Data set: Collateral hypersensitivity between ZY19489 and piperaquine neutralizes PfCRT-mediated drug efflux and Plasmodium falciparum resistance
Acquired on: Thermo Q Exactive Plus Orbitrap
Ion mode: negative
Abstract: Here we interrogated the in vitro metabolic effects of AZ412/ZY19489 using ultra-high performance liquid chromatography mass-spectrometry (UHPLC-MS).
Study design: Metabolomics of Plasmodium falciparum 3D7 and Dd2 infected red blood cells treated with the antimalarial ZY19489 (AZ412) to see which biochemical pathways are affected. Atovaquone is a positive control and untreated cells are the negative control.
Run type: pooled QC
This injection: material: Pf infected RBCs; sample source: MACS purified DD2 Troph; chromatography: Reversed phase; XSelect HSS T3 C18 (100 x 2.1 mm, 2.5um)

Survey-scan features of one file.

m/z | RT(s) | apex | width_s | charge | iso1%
513.391 | 1197 | 5.4e5 | 6 | 1 | 30
503.407 | 1197 | 4.8e5 | 3 | 1 | 27
485.396 | 1197 | 4.2e5 | 3 | 1 | 27
410.255 | 1197 | 3.3e5 | 48 | 1 | 23
350.217 | 1197 | 3.0e5 | 5 | - | -
334.208 | 1197 | 2.5e5 | 5 | - | -
525.391 | 1197 | 2.5e5 | 6 | 1 | 30
422.339 | 1197 | 1.9e5 | 6 | - | -
386.211 | 1197 | 1.9e5 | 7 | - | -
349.221 | 1197 | 1.6e5 | 6 | - | -
584.465 | 1197 | 1.6e5 | 5 | - | -
364.194 | 1197 | 1.5e5 | 4 | - | -
389.303 | 1197 | 1.3e5 | 5 | - | -
529.386 | 1197 | 1.2e5 | 3 | - | -
562.451 | 1197 | 1.1e5 | 5 | - | -
376.214 | 1197 | 1.1e5 | 80 | - | -
459.345 | 1197 | 1.0e5 | 5 | - | -
494.397 | 1197 | 1.0e5 | 6 | - | -
319.216 | 1197 | 1.0e5 | 6 | - | -
554.417 | 1197 | 9.9e4 | 3 | - | -
319.198 | 1197 | 9.0e4 | 4 | - | -
407.204 | 1197 | 8.6e4 | 3 | - | -
542.418 | 1197 | 8.4e4 | 3 | - | -
258.208 | 1197 | 8.1e4 | 11 | - | -
540.438 | 1197 | 8.1e4 | 3 | - | -
499.412 | 1197 | 7.5e4 | 7 | - | -
424.355 | 1197 | 7.3e4 | 12 | - | -
481.365 | 1197 | 6.9e4 | 2 | - | -
579.402 | 1197 | 6.9e4 | 3 | - | -
530.418 | 1197 | 6.8e4 | 3 | - | -
321.292 | 1197 | 6.5e4 | 2 | - | -
457.329 | 1197 | 6.5e4 | 4 | - | -
545.380 | 1197 | 6.4e4 | 4 | - | -
512.407 | 1197 | 4.8e5 | 4 | 1 | 31
483.342 | 1197 | 3.2e5 | 4 | 1 | 27
317.201 | 1197 | 3.1e5 | 5 | - | -
511.376 | 1197 | 2.9e5 | 5 | - | -
514.423 | 1197 | 2.1e5 | 5 | - | -
291.198 | 1197 | 2.1e5 | 5 | - | -
581.418 | 1197 | 1.8e5 | 4 | - | -
